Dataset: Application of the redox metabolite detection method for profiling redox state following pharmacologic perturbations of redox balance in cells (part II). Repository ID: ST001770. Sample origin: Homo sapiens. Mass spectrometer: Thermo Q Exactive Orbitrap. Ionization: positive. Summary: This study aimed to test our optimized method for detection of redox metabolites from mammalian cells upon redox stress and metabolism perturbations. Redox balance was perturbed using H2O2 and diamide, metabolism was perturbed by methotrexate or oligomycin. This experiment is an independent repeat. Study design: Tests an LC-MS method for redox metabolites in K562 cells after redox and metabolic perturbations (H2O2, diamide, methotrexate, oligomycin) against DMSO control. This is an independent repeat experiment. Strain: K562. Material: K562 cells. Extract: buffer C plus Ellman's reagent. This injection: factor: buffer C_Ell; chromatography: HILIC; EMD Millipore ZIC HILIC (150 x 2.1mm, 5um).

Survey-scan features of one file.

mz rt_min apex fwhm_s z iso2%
284.196 5.55 7.9e5 53 1 -
76.076 5.55 3.4e5 15 - -
163.133 5.55 2.1e5 231 - -
204.107 5.55 1.6e5 11 - -
216.098 5.55 1.6e5 13 - -
100.112 5.55 1.4e5 26 - -
227.086 5.55 1.3e5 11 - -
710.198 5.55 1.2e5 17 - -
442.036 5.55 1.1e5 13 - -
125.071 5.55 1.1e5 24 - -
374.062 5.55 9.7e4 21 - -
159.149 5.55 8.2e4 13 - -
209.153 5.55 7.2e4 11 - -
202.118 5.59 3.6e5 24 - -
339.344 5.59 1.3e5 64 - -
358.233 5.59 1.2e5 17 - -
383.399 5.59 6.8e4 11 - -
339.263 5.62 6.6e5 17 - -
204.110 5.62 3.1e5 19 - -
448.363 5.62 1.4e5 17 - -
337.111 5.62 9.6e4 13 - -
177.113 5.62 8.9e4 21 - -
121.039 5.62 6.7e4 9 - -
358.294 5.62 6.0e4 11 - -
365.206 5.62 5.9e4 13 - -
174.112 5.62 4.7e4 9 - -
145.049 5.66 5.5e5 19 - -
244.190 5.66 1.7e5 99 - -
204.199 5.66 1.3e5 15 - -
252.997 5.66 9.6e4 51 - -
102.091 5.66 8.2e4 21 - -
97.991 5.66 7.0e4 9 - -
206.048 5.66 7.0e4 15 - -
167.106 5.66 4.7e4 9 - -
116.070 5.69 5.1e5 19 - -
300.120 5.69 2.3e5 17 - -
189.087 5.69 1.9e5 39 - -
72.081 5.69 1.4e5 24 - -
721.591 5.69 7.8e4 11 - -
172.133 5.69 6.3e4 9 - -
132.096 5.73 8.9e5 9 - -
284.098 5.73 8.8e5 30 1 -
194.084 5.73 6.6e5 43 - -
228.195 5.73 3.4e5 101 - -
132.142 5.73 2.8e5 11 - -
160.096 5.73 2.7e5 17 - -
87.093 5.73 2.2e5 17 - -
151.096 5.73 1.6e5 140 - -
106.086 5.73 1.6e5 9 - -
269.124 5.73 1.6e5 34 - -
86.118 5.73 1.3e5 11 - -
620.434 5.73 1.3e5 26 - -
350.181 5.73 1.2e5 15 - -
184.058 5.73 1.0e5 11 - -
488.357 5.73 9.9e4 19 - -
131.895 5.73 9.5e4 9 - -
438.378 5.73 9.4e4 21 - -
151.111 5.73 9.2e4 24 - -
213.093 5.73 9.0e4 9 - -
203.081 5.73 8.3e4 11 - -
74.060 5.73 7.9e4 9 - -
132.106 5.76 9.1e5 15 - -
419.314 5.76 7.6e5 479 - -
425.300 5.76 4.1e5 19 - -
408.970 5.76 3.9e5 34 - -
228.232 5.76 2.3e5 153 - -
86.093 5.76 2.0e5 17 - -
554.334 5.76 1.7e5 15 - -
441.945 5.76 1.6e5 34 - -
177.058 5.76 1.6e5 26 - -
707.538 5.76 1.4e5 13 - -
517.421 5.76 1.0e5 6 - -
234.185 5.76 1.0e5 17 - -
159.117 5.76 9.4e4 32 - -
191.110 5.76 7.3e4 13 - -
92.110 5.80 7.0e5 17 - -
128.065 5.80 5.1e5 15 - -
132.062 5.80 3.5e5 13 - -
236.124 5.80 2.9e5 13 - -
416.260 5.80 2.5e5 15 - -
137.046 5.80 2.3e5 17 - -
858.894 5.80 2.1e5 54 - -
342.169 5.80 1.8e5 11 - -
84.081 5.80 1.3e5 15 - -
132.086 5.80 1.2e5 9 - -
594.018 5.80 1.1e5 17 - -
763.593 5.80 1.1e5 11 - -
216.066 5.80 9.8e4 15 - -
86.098 5.84 8.3e5 6 - -
440.942 5.84 8.0e5 39 - -
170.096 5.84 5.4e5 131 - -
199.180 5.84 5.3e5 256 - -
176.065 5.84 4.7e5 17 - -
132.094 5.84 4.6e5 15 - -
132.109 5.84 3.9e5 11 - -
118.079 5.84 2.2e5 15 - -
115.075 5.84 1.9e5 15 - -
128.058 5.84 1.9e5 13 - -
86.100 5.84 1.9e5 11 - -
263.075 5.84 1.5e5 17 - -
321.201 5.84 1.5e5 9 - -
432.237 5.84 1.4e5 17 - -
652.029 5.84 1.4e5 58 - -
252.101 5.84 1.3e5 17 - -
358.197 5.84 1.1e5 17 - -
681.134 5.84 1.0e5 9 - -
134.108 5.87 3.4e5 17 - -
288.191 5.87 2.9e5 19 - -
257.146 5.87 2.4e5 6 - -
176.139 5.87 2.3e5 22 - -
132.143 5.87 2.1e5 11 - -
132.090 5.87 2.0e5 9 - -
312.110 5.87 1.7e5 34 - -
132.112 5.87 1.7e5 9 - -
140.068 5.87 1.5e5 26 - -
814.628 5.87 1.4e5 9 - -
366.186 5.87 1.4e5 9 - -
257.074 5.87 1.3e5 9 - -
456.916 5.87 1.1e5 19 - -
358.232 5.87 1.1e5 30 - -
86.118 5.87 9.2e4 9 - -
84.509 5.87 8.5e4 11 - -
73.065 5.87 8.1e4 9 - -
118.120 5.91 5.1e5 11 - -
118.093 5.91 3.2e5 13 - -
118.076 5.91 3.1e5 11 - -
118.071 5.91 2.6e5 9 - -
118.095 5.91 2.4e5 9 - -
118.100 5.91 2.2e5 9 - -
630.952 5.91 1.2e5 19 - -
177.113 5.91 1.1e5 35 - -
139.050 5.91 1.0e5 11 - -
74.060 5.91 7.5e4 11 - -
229.100 5.91 6.9e4 9 - -
447.346 5.91 5.9e4 11 - -
118.053 5.94 3.1e5 6 - -
131.162 5.94 2.0e5 54 - -
136.021 5.94 1.5e5 87 - -
122.096 5.94 1.2e5 15 - -
118.091 5.98 8.8e5 17 - -
146.980 5.98 1.8e5 90 - -
227.102 5.98 8.7e4 11 - -
482.404 5.98 6.3e4 30 - -
90.091 5.98 6.2e4 11 - -
174.123 6.02 6.6e5 17 - -
150.050 6.02 2.2e5 22 - -
340.267 6.02 1.5e5 32 - -
383.398 6.02 7.8e4 9 - -
158.081 6.05 5.4e5 45 - -
227.175 6.05 9.7e4 69 - -
632.967 6.05 9.6e4 22 - -
184.181 6.05 9.3e4 11 - -
664.459 6.05 8.2e4 9 - -
83.060 6.05 7.5e4 13 - -
445.977 6.05 7.0e4 9 - -
100.075 6.05 4.8e4 9 - -
134.035 6.09 5.1e5 19 - -
90.066 6.09 3.1e5 13 - -
171.027 6.09 3.1e5 15 - -
287.118 6.09 2.6e5 11 - -
156.051 6.09 1.7e5 9 - -
178.130 6.09 1.4e5 13 - -
105.037 6.09 1.4e5 13 - -
143.073 6.09 1.0e5 22 - -
415.008 6.09 1.0e5 22 - -
147.063 6.09 9.5e4 17 - -
654.950 6.09 9.0e4 17 - -
188.059 6.09 7.3e4 15 - -
560.469 6.09 7.3e4 13 - -
142.065 6.09 7.0e4 15 - -
193.133 6.09 6.2e4 15 - -
188.139 6.09 6.0e4 13 - -
200.183 6.09 5.3e4 9 - -
102.055 6.12 4.2e5 19 - -
135.027 6.12 4.2e5 19 - -
150.052 6.12 3.8e5 17 - -
337.161 6.12 2.7e5 13 - -
194.022 6.12 2.6e5 22 - -
150.063 6.12 2.3e5 11 - -
205.086 6.12 2.1e5 37 - -
151.055 6.12 1.7e5 17 - -
645.032 6.12 1.6e5 17 - -
188.077 6.12 1.4e5 9 - -
205.106 6.12 1.4e5 9 - -
109.063 6.12 1.2e5 17 - -
198.104 6.12 1.1e5 22 - -
176.091 6.12 1.1e5 62 - -
150.107 6.12 1.0e5 15 - -
117.057 6.12 9.8e4 17 - -
440.266 6.12 9.1e4 52 - -
208.169 6.12 8.0e4 32 - -
160.075 6.12 7.4e4 9 - -
444.331 6.12 6.5e4 30 - -
290.268 6.12 4.6e4 22 - -
146.060 6.16 9.9e5 19 - -
159.091 6.16 8.5e5 19 - -
160.108 6.16 5.5e5 15 - -
144.080 6.16 4.9e5 19 - -
249.060 6.16 4.6e5 22 1 -
118.065 6.16 4.2e5 19 - -
151.058 6.16 3.8e5 19 - -
132.081 6.16 3.8e5 19 - -
87.026 6.16 2.4e5 19 - -
170.060 6.16 2.1e5 19 - -
238.115 6.16 1.7e5 15 - -
431.168 6.16 1.6e5 13 - -
782.565 6.16 1.1e5 32 - -
285.199 6.16 1.0e5 32 - -
157.133 6.16 1.0e5 30 - -
155.068 6.16 1.0e5 17 - -
456.916 6.16 8.3e4 15 - -
105.000 6.16 7.2e4 9 - -
110.071 6.16 7.1e4 24 - -
134.031 6.16 6.9e4 11 - -
652.934 6.16 6.0e4 17 - -
212.105 6.16 5.7e4 9 - -
561.302 6.16 5.0e4 9 - -
82.014 6.16 4.6e4 9 - -
138.048 6.20 8.6e5 19 - -
188.061 6.20 2.0e5 15 - -
206.094 6.20 1.9e5 19 - -
299.118 6.20 1.7e5 15 - -
162.997 6.20 1.5e5 26 - -
215.130 6.20 1.4e5 19 - -
130.065 6.20 1.2e5 22 - -
158.068 6.20 1.1e5 19 - -
388.189 6.20 1.0e5 22 - -
374.062 6.20 1.0e5 15 - -
208.117 6.20 9.9e4 13 - -
664.460 6.20 8.4e4 59 - -
150.009 6.20 8.3e4 17 - -
436.341 6.20 8.0e4 30 - -
152.128 6.20 7.7e4 54 - -
416.184 6.20 7.5e4 13 - -
74.024 6.20 7.3e4 11 - -
211.043 6.20 6.4e4 11 - -
85.028 6.20 6.1e4 17 - -
583.283 6.20 6.1e4 9 - -
254.089 6.20 6.0e4 9 - -
132.065 6.20 5.6e4 11 - -
358.294 6.20 5.6e4 22 - -
178.086 6.23 3.3e5 15 - -
193.094 6.23 2.1e5 39 - -
150.077 6.23 1.3e5 13 - -
509.217 6.23 1.1e5 13 - -
185.064 6.23 1.0e5 13 - -
385.255 6.23 1.0e5 17 - -
189.087 6.23 7.8e4 9 - -
177.088 6.23 7.5e4 19 - -
265.179 6.23 6.5e4 15 - -
282.221 6.23 6.2e4 13 - -
138.055 6.27 6.8e5 17 - -
174.997 6.27 1.8e5 28 - -
428.274 6.27 1.8e5 65 - -
182.190 6.27 1.5e5 28 - -
448.362 6.27 1.4e5 35 - -
270.217 6.27 1.4e5 35 - -
383.398 6.27 1.0e5 13 - -
203.139 6.27 8.9e4 15 - -
234.982 6.27 8.8e4 28 - -
560.470 6.27 8.6e4 13 - -
448.990 6.27 8.0e4 11 - -
209.068 6.27 7.3e4 9 - -
178.058 6.27 6.6e4 9 - -
147.162 6.27 6.1e4 11 - -
242.157 6.27 5.5e4 9 - -
601.333 6.30 3.0e5 24 1 -
165.051 6.30 2.0e5 19 - -
199.063 6.30 1.2e5 13 - -
464.372 6.30 1.1e5 32 - -
336.325 6.30 5.0e4 11 - -
264.154 6.34 4.0e5 9 - -
677.241 6.34 1.2e5 26 2 -
159.065 6.34 1.0e5 22 - -
538.162 6.34 5.6e4 37 - -
257.053 6.38 6.3e5 13 - -
184.060 6.38 4.6e5 13 - -
131.053 6.38 4.4e5 13 - -
202.071 6.38 3.4e5 13 - -
174.013 6.38 2.9e5 17 - -
123.055 6.38 2.9e5 22 - -
459.169 6.38 2.7e5 9 - -
201.087 6.38 2.2e5 15 - -
198.087 6.38 2.1e5 15 - -
303.056 6.38 1.4e5 15 - -
124.024 6.38 1.1e5 19 - -
251.185 6.38 9.0e4 78 - -
186.087 6.38 8.3e4 17 - -
460.268 6.38 7.6e4 11 - -
140.002 6.38 7.4e4 13 - -
268.103 6.38 6.7e4 11 - -
142.035 6.38 5.5e4 9 - -
255.108 6.41 8.5e5 9 - -
423.186 6.41 4.9e5 9 - -
244.078 6.41 4.6e5 17 - -
709.195 6.41 3.6e5 22 1 -
170.117 6.41 3.2e5 17 - -
413.141 6.41 2.8e5 13 - -
244.092 6.41 1.6e5 15 - -
181.053 6.41 1.2e5 11 - -
341.181 6.41 1.2e5 13 - -
227.102 6.41 1.1e5 13 - -
150.112 6.41 7.2e4 43 - -
451.302 6.41 7.0e4 15 - -
186.160 6.41 5.7e4 11 - -
675.084 6.45 9.8e5 9 1 -
371.191 6.45 7.3e5 9 - -
397.012 6.45 6.5e5 9 - -
262.128 6.45 6.4e5 9 - -
171.076 6.45 4.9e5 11 - -
346.110 6.45 3.6e5 9 - -
204.043 6.45 3.4e5 32 - -
392.057 6.45 3.3e5 9 - -
245.149 6.45 3.0e5 13 - -
375.030 6.45 2.9e5 9 - -
131.047 6.45 2.6e5 9 - -
253.129 6.45 2.6e5 13 - -
261.120 6.45 2.5e5 24 - -
196.097 6.45 2.2e5 9 - -
164.091 6.45 1.9e5 6 - -
230.113 6.45 1.6e5 13 - -
285.119 6.45 1.6e5 9 - -
327.165 6.45 1.6e5 9 - -
217.118 6.45 1.4e5 11 - -
838.161 6.45 1.4e5 11 - -
330.008 6.45 1.1e5 65 - -
201.123 6.45 1.0e5 13 - -
86.060 6.45 1.0e5 54 - -
120.065 6.45 8.6e4 19 - -
684.200 6.45 7.7e4 13 - -
400.243 6.45 7.4e4 52 - -
132.065 6.45 7.3e4 30 - -
706.535 6.45 7.2e4 13 - -
190.107 6.48 9.4e5 39 1 -
776.965 6.48 8.2e5 9 1 -
600.074 6.48 7.3e5 11 1 -
168.011 6.48 4.2e5 9 - -
176.037 6.48 4.1e5 9 - -
413.007 6.48 3.7e5 6 - -
159.076 6.48 3.1e5 13 - -
391.025 6.48 2.8e5 9 - -
172.060 6.48 2.7e5 6 - -
251.069 6.48 2.4e5 9 - -
143.081 6.48 2.3e5 9 - -
144.065 6.48 2.1e5 13 - -
175.107 6.48 1.9e5 9 - -
237.086 6.48 1.8e5 11 - -
161.092 6.48 1.7e5 11 - -
146.081 6.48 1.7e5 11 - -
186.076 6.48 1.6e5 48 - -
203.102 6.48 1.5e5 13 - -
235.080 6.48 1.4e5 11 - -
100.112 6.48 1.1e5 67 - -
285.082 6.48 1.1e5 9 - -
445.977 6.48 1.1e5 15 - -
319.137 6.48 1.0e5 17 - -
307.064 6.48 1.0e5 9 - -
128.070 6.48 9.0e4 33 - -
147.076 6.48 8.9e4 13 - -
203.183 6.48 8.8e4 67 - -
257.149 6.48 7.8e4 11 - -
532.438 6.48 7.5e4 56 - -
174.076 6.48 6.8e4 11 - -
246.094 6.48 6.8e4 11 - -
236.072 6.48 6.7e4 15 - -
611.182 6.48 6.3e4 43 - -
357.249 6.48 6.0e4 11 - -
226.025 6.48 5.1e4 17 - -
119.016 6.52 7.5e5 11 - -
410.968 6.52 4.0e5 15 - -
806.939 6.52 2.1e5 13 - -
136.042 6.52 1.7e5 9 - -
540.011 6.52 1.6e5 11 - -
347.036 6.52 1.4e5 13 - -
798.947 6.52 1.4e5 9 - -
294.053 6.52 1.1e5 123 - -
224.112 6.52 1.0e5 20 - -
328.010 6.52 1.0e5 59 - -
187.071 6.52 9.4e4 17 - -
126.055 6.52 9.4e4 59 - -
229.154 6.52 8.8e4 69 - -
159.149 6.52 8.2e4 28 - -
284.160 6.52 7.9e4 28 - -
228.067 6.52 7.5e4 13 - -
74.060 6.52 7.1e4 28 - -
280.090 6.52 5.5e4 9 - -
141.138 6.52 5.0e4 9 - -
106.050 6.56 3.5e5 11 - -
258.108 6.56 1.7e5 13 - -
222.097 6.56 1.4e5 52 - -
188.091 6.56 1.1e5 17 - -
337.030 6.56 1.0e5 46 - -
153.091 6.56 7.0e4 17 - -
227.063 6.59 9.0e5 17 - -
192.024 6.59 2.4e5 11 - -
250.139 6.59 1.7e5 13 - -
170.081 6.59 9.9e4 17 - -
157.133 6.59 9.0e4 39 - -
232.117 6.59 5.8e4 20 - -
121.039 6.63 1.7e5 15 - -
